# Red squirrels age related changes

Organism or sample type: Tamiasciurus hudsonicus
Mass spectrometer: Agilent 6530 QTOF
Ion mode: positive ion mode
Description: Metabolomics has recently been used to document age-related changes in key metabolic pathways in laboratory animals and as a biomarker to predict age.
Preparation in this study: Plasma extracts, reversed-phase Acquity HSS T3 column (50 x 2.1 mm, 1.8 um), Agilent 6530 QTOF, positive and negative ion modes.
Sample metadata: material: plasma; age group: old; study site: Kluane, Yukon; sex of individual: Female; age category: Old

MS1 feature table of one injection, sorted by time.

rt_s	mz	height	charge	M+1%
1410	775.567	5.4e3	-	-
1410	434.769	3.2e3	-	-
1410	616.432	2.9e3	-	-
1411	645.491	8.5e3	1	41
1411	541.353	7.6e3	1	33
1411	399.325	3.5e3	-	-
1411	911.567	3.5e3	-	-
1411	718.503	2.9e3	-	-
1411	808.563	1.0e4	1	52
1411	831.584	5.7e3	-	-
1411	602.477	2.8e3	-	-
1412	787.574	6.9e3	-	-
1412	741.555	5.0e3	-	-
1412	828.045	3.8e3	-	-
1412	557.441	6.3e3	1	34
1412	436.277	4.7e3	-	-
1413	437.759	8.3e3	2	54
1413	839.058	7.2e3	-	-
1413	758.544	5.3e3	-	-
1413	902.546	4.4e3	1	70
1413	850.054	3.7e3	-	-
1413	463.378	3.2e3	1	36
1413	378.729	1.3e4	2	40
1413	358.713	6.3e3	2	36
1413	429.771	5.6e3	-	-
1413	438.759	4.8e3	2	53
1413	444.767	3.8e3	1	47
1413	849.050	3.7e3	-	-
1413	513.416	3.2e3	-	-
1414	506.361	1.7e4	1	32
1414	392.795	4.8e3	2	59
1415	840.052	3.7e3	-	-
1415	829.568	1.4e4	2	68
1415	788.561	3.0e3	-	-
1416	421.769	8.3e3	2	38
1416	829.053	4.4e3	-	-
1416	831.059	3.5e3	1	81
1416	898.534	5.5e3	-	-
1416	742.542	4.1e3	1	43
1416	886.560	3.4e3	-	-
1416	904.529	3.1e3	-	-
1416	851.053	2.9e3	1	61
1417	897.533	5.3e3	-	-
1417	892.566	4.0e3	-	-
1417	900.535	3.0e3	-	-
1417	271.678	3.0e3	-	-
1418	888.572	8.7e3	1	60
1418	431.769	6.9e3	2	54
1418	776.551	4.7e3	-	-
1418	449.765	3.5e3	2	62
1418	391.230	3.2e3	-	-
1418	808.581	1.8e4	1	50
1418	440.770	1.2e4	2	54
1418	880.562	8.4e3	1	56
1418	431.766	7.5e3	2	49
1418	390.730	7.2e3	2	47
1418	861.567	4.7e3	2	76
1418	441.770	4.7e3	-	-
1418	842.058	4.6e3	-	-
1418	406.759	3.6e3	-	-
1419	432.773	8.5e3	2	58
1419	655.491	4.8e3	1	47
1419	758.560	3.2e3	-	-
1419	841.051	3.2e3	-	-
1419	760.559	2.8e3	-	-
1419	874.585	1.4e4	1	59
1420	697.523	1.3e4	1	46
1420	896.560	7.7e3	-	-
1420	651.459	5.3e3	-	-
1420	922.535	3.6e3	1	73
1420	705.554	5.0e3	1	44
1420	357.250	4.0e3	2	40
1420	773.565	4.0e3	-	-
1420	400.792	4.0e3	-	-
1420	451.283	3.4e3	-	-
1420	795.547	3.3e3	-	-
1421	671.563	1.2e4	-	-
1421	672.538	5.6e3	-	-
1421	874.769	5.4e3	-	-
1421	933.711	3.9e3	-	-
1421	935.723	3.4e3	-	-
1421	907.759	3.3e3	-	-
1421	139.984	3.3e3	-	-
1422	890.572	6.9e3	-	-
1422	126.986	4.0e3	-	-
1422	855.732	3.7e3	1	74
1422	924.559	3.0e3	-	-
1422	555.371	9.5e3	1	34
1422	813.580	3.1e3	-	-
1422	742.534	3.0e3	-	-
1423	630.449	1.2e4	-	-
1423	323.710	3.6e3	-	-
1423	883.540	3.1e3	-	-
1423	391.737	2.8e3	-	-
1423	441.774	6.6e3	2	55
1423	539.376	4.9e3	1	39
1423	891.572	4.3e3	-	-
1423	884.551	3.5e3	-	-
1423	353.150	3.1e3	-	-
1423	925.538	3.0e3	-	-
1423	903.524	2.8e3	-	-
1424	418.759	7.2e3	-	-
1424	880.538	5.6e3	1	80
1424	926.543	3.0e3	-	-
1424	428.259	3.0e3	-	-
1424	832.602	1.9e4	1	55
1424	854.587	1.6e4	1	53
1424	433.780	5.3e3	2	49
1424	835.578	3.4e3	-	-
1424	924.548	3.1e3	-	-
1425	806.564	4.3e3	1	63
1425	647.486	3.4e3	1	56
1425	750.520	4.7e3	1	64
1425	863.571	4.2e3	-	-
1425	581.452	2.8e3	1	44
1426	370.257	1.1e4	2	47
1426	728.528	8.0e3	1	50
1426	791.539	2.8e3	-	-
1426	380.243	2.8e3	-	-
1426	379.245	4.3e3	2	52
1426	475.378	3.8e3	-	-
1426	831.580	3.4e3	-	-
1426	428.759	3.4e3	2	60
1427	497.363	1.7e4	1	29
1427	784.561	5.4e3	-	-
1427	884.572	4.7e3	1	56
1427	820.048	3.1e3	-	-
1427	829.610	1.1e4	-	-
1427	927.532	6.3e3	1	78
1427	353.144	2.9e3	-	-
1428	774.562	1.1e4	1	48
1428	173.962	8.0e3	-	-
1428	796.543	7.6e3	1	57
1428	385.347	6.4e3	1	28
1428	902.520	3.6e3	-	-
1428	408.747	3.1e3	-	-
1428	743.566	9.2e3	-	-
1428	744.563	7.7e3	1	43
1428	625.411	7.6e3	1	39
1428	380.269	4.2e3	-	-
1428	834.577	4.1e3	-	-
1428	731.567	4.0e3	-	-
1429	101.965	7.3e3	-	-
1429	869.603	7.0e3	-	-
1429	903.740	1.1e4	1	55
1429	127.957	9.9e3	-	-
1429	830.607	6.3e3	-	-
1429	872.767	5.5e3	-	-
1429	909.784	5.0e3	1	72
1429	98.962	3.8e3	-	-
1429	176.953	3.7e3	-	-
1429	631.492	3.3e3	-	-
1429	469.334	3.1e3	-	-
1429	896.756	3.1e3	1	65
1429	918.702	2.8e3	-	-
1430	99.969	1.8e4	-	-
1430	901.724	1.7e4	1	54
1430	140.995	1.6e4	-	-
1430	653.475	1.3e4	1	49
1430	141.960	1.3e4	-	-
1430	873.714	6.6e3	-	-
1430	116.986	6.4e3	-	-
1430	142.991	6.3e3	-	-
1430	159.982	6.1e3	1	20
1430	905.754	5.9e3	1	54
1430	894.726	4.2e3	-	-
1430	133.930	3.9e3	-	-
1430	789.603	3.6e3	-	-
1430	857.599	3.4e3	-	-
1430	205.988	3.2e3	-	-
1430	923.719	3.0e3	1	62
1430	167.010	5.2e3	-	-
1430	853.597	3.9e3	-	-
1430	677.551	3.4e3	-	-
1431	810.591	1.0e4	1	54
1431	396.747	1.0e4	2	48
1431	174.958	6.1e3	-	-
1431	113.976	3.4e3	-	-
1431	831.602	3.0e3	-	-
1431	405.738	2.9e3	2	71
1431	788.606	7.5e3	-	-
1431	138.972	3.9e3	-	-
1431	922.537	2.9e3	-	-
1431	589.249	2.9e3	1	41
1432	364.257	1.1e4	2	50
1432	845.600	7.2e3	-	-
1432	440.769	7.0e3	1	44
1432	809.577	4.2e3	-	-
1432	785.554	3.8e3	-	-
1432	849.592	1.7e4	-	-
1432	182.969	6.8e3	-	-
1432	741.549	4.6e3	-	-
1432	672.575	4.0e3	-	-
1432	728.558	3.8e3	1	51
1432	147.953	3.4e3	-	-
1432	837.577	3.3e3	-	-
1432	393.758	3.0e3	-	-
1432	214.988	2.8e3	-	-
1433	719.570	9.9e3	1	49
1433	917.718	4.0e3	-	-
1433	453.335	3.6e3	-	-
1433	155.003	3.5e3	-	-
1433	855.744	2.9e3	-	-
1433	481.369	2.9e3	-	-
1433	657.507	7.8e3	1	43
1433	915.731	4.7e3	-	-
1433	895.746	3.8e3	-	-
1434	637.378	4.4e3	-	-
1434	620.491	1.9e4	1	39
1434	585.359	1.3e4	1	38
1434	649.328	1.1e4	1	38
1434	727.569	8.0e3	1	65
1434	322.679	7.3e3	-	-
1434	803.597	6.5e3	-	-
1434	313.691	6.2e3	2	45
1434	631.354	6.2e3	-	-
1434	74.097	5.7e3	-	-
1434	622.479	3.7e3	-	-
1434	343.191	3.1e3	-	-
1435	849.058	1.6e4	2	134
1435	850.057	1.1e4	1	43
1435	578.449	1.0e4	-	-
1435	566.875	9.2e3	-	-
1435	575.362	7.6e3	2	63
1435	434.142	5.2e3	1	42
1435	323.676	4.6e3	2	31
1435	848.058	4.5e3	-	-
1435	688.331	4.2e3	1	60
1435	861.583	3.5e3	-	-
1435	979.164	3.1e3	2	134
1435	379.215	4.1e3	-	-
1435	861.065	3.1e3	1	76
1436	971.163	3.3e3	2	109
1436	853.590	3.1e3	-	-
1436	825.070	1.6e4	1	53
1436	672.337	6.3e3	1	58
1436	868.597	5.4e3	-	-
1436	664.522	4.2e3	-	-
1436	590.476	3.9e3	-	-
1436	952.149	3.1e3	2	113
1436	963.169	3.0e3	2	134
1437	846.614	1.1e4	-	-
1437	626.330	5.3e3	-	-
1437	567.869	4.6e3	-	-
1437	562.451	4.2e3	1	41
1437	915.646	3.8e3	2	65
1437	916.522	2.9e3	-	-
1437	537.417	2.8e3	1	45
1437	983.730	1.3e4	1	68
1437	558.377	1.2e4	2	65
1437	615.361	5.8e3	1	44
1438	633.335	9.4e3	1	33
1438	314.681	7.2e3	2	35
1438	940.148	6.6e3	2	126
1438	453.333	3.6e3	-	-
1438	315.680	3.4e3	-	-
1438	305.696	3.1e3	-	-
1438	752.523	9.9e3	1	53
1438	948.146	3.3e3	2	111
1439	764.521	7.1e3	1	52
1439	674.951	6.4e3	1	41
1439	682.949	4.2e3	2	88
1439	714.544	3.1e3	-	-
1439	500.317	3.3e3	1	32
1439	613.250	2.9e3	-	-
1440	864.536	5.0e3	-	-
1440	502.333	4.1e3	1	35
1440	418.741	8.2e3	2	57
1440	799.531	7.6e3	2	92
1440	870.536	5.6e3	1	63
1440	615.261	5.0e3	1	44
1440	786.589	4.9e3	1	49
1440	921.485	3.4e3	1	79
1441	99.969	1.6e4	-	-
1441	140.995	1.3e4	-	-
1441	419.746	5.8e3	-	-
1441	882.498	3.9e3	1	64
1441	143.031	3.3e3	-	-
1441	818.561	3.0e3	-	-
1441	417.741	3.0e3	2	56
1441	862.517	2.8e3	1	59
1441	182.969	6.4e3	-	-
1441	860.503	5.6e3	1	56
1441	903.739	5.0e3	1	60
1441	905.753	3.4e3	1	60
1441	872.546	3.1e3	-	-
1441	865.553	3.1e3	-	-
1441	873.687	3.1e3	-	-
1441	872.763	2.8e3	-	-
1442	145.954	1.8e4	-	-
1442	186.981	1.7e4	1	12
1442	877.727	1.7e4	1	68
1442	879.738	1.1e4	1	53
1442	127.957	8.8e3	-	-
1442	159.982	5.6e3	1	17
1442	142.990	5.6e3	-	-
1442	671.574	4.9e3	1	49
1442	866.583	4.7e3	-	-
1442	894.752	4.7e3	1	73
1442	167.009	4.1e3	-	-
1442	845.600	3.2e3	-	-
1442	205.988	3.0e3	-	-
1442	834.569	2.8e3	-	-
1442	826.585	1.4e4	-	-
1442	141.959	1.2e4	-	-
1442	101.964	6.3e3	-	-
1442	850.593	5.8e3	1	54
1442	174.958	5.7e3	-	-
1442	791.032	4.3e3	1	37
1442	833.549	2.8e3	-	-
1443	848.579	9.8e3	-	-
1443	589.248	8.9e3	1	36
1443	169.984	5.8e3	-	-
1443	788.027	4.8e3	-	-
1443	808.570	4.7e3	-	-
1443	419.250	4.4e3	-	-
1443	420.771	3.6e3	2	63
1443	854.577	3.5e3	-	-
1443	476.315	1.1e4	1	29
1443	810.568	7.9e3	1	49
1443	337.167	6.9e3	-	-
1443	775.531	5.1e3	2	107
1443	776.548	4.8e3	-	-
1443	794.539	3.5e3	-	-
1443	858.492	3.4e3	-	-
1443	691.573	3.2e3	1	42
1443	405.741	2.9e3	2	52
1444	406.739	3.7e3	2	51
1444	795.513	2.8e3	-	-
1444	749.035	9.4e3	2	115
1444	752.042	5.5e3	2	109
1444	759.024	4.0e3	-	-
1445	372.268	8.5e3	-	-
1445	381.250	7.1e3	2	43
1445	399.762	5.3e3	2	44
1445	776.576	4.9e3	-	-
1445	184.073	3.1e3	-	-
1446	380.251	1.5e4	2	45
1446	731.533	1.0e4	2	85
1446	401.762	9.2e3	2	53
1446	799.513	7.0e3	-	-
1446	401.765	9.1e3	2	54
1446	379.253	4.5e3	2	44
1446	731.033	3.2e3	-	-
1446	728.029	3.2e3	1	58
1447	728.550	7.1e3	-	-
1447	787.536	6.5e3	-	-
1447	397.263	4.0e3	-	-
1447	761.033	3.3e3	2	93
1447	825.582	1.1e4	-	-
1447	805.519	4.6e3	-	-
1447	761.535	4.1e3	2	54
1448	852.555	1.1e4	1	57
1448	846.561	1.0e4	1	57
1448	801.589	3.3e3	-	-
1448	793.546	4.9e3	-	-
1448	844.537	3.0e3	-	-
1449	877.729	1.2e4	1	70
1449	848.575	9.8e3	1	50
1449	553.391	5.1e3	-	-
1449	655.491	4.4e3	1	54
1449	894.751	4.2e3	1	74
1449	403.754	4.1e3	2	54
1449	762.543	4.0e3	-	-
1449	176.953	3.2e3	-	-
1449	740.559	5.5e3	-	-
1449	850.595	4.5e3	-	-
1449	774.044	4.1e3	2	126
1449	896.542	3.5e3	-	-
1449	138.972	3.4e3	-	-
1450	706.550	8.5e3	1	36
1450	431.753	5.7e3	-	-
1450	826.043	4.8e3	1	38
1450	361.168	3.5e3	-	-
1450	890.527	3.4e3	-	-
1450	908.500	3.1e3	1	59
1450	835.033	2.9e3	2	97
1450	391.754	5.5e3	2	52
1450	804.039	4.2e3	-	-
1450	432.755	3.1e3	2	58
1450	810.023	2.9e3	-	-
1451	502.330	8.8e3	1	28
1451	800.538	6.5e3	2	92
1451	814.038	4.2e3	1	34
1451	285.133	3.1e3	-	-
1454	788.536	1.5e4	2	95
1454	406.741	1.1e4	2	50
1454	775.527	1.1e4	2	92
1454	797.521	7.7e3	2	82
1455	407.740	5.7e3	2	44
1455	337.165	4.9e3	-	-
1455	419.251	4.1e3	-	-
1455	335.154	3.5e3	1	22
1455	811.534	3.0e3	-	-
1455	405.740	2.8e3	2	49
1455	751.573	1.0e4	1	51
1455	792.040	7.4e3	1	27
1455	762.535	2.9e3	-	-
1456	384.274	3.1e3	-	-
1456	127.957	7.0e3	-	-
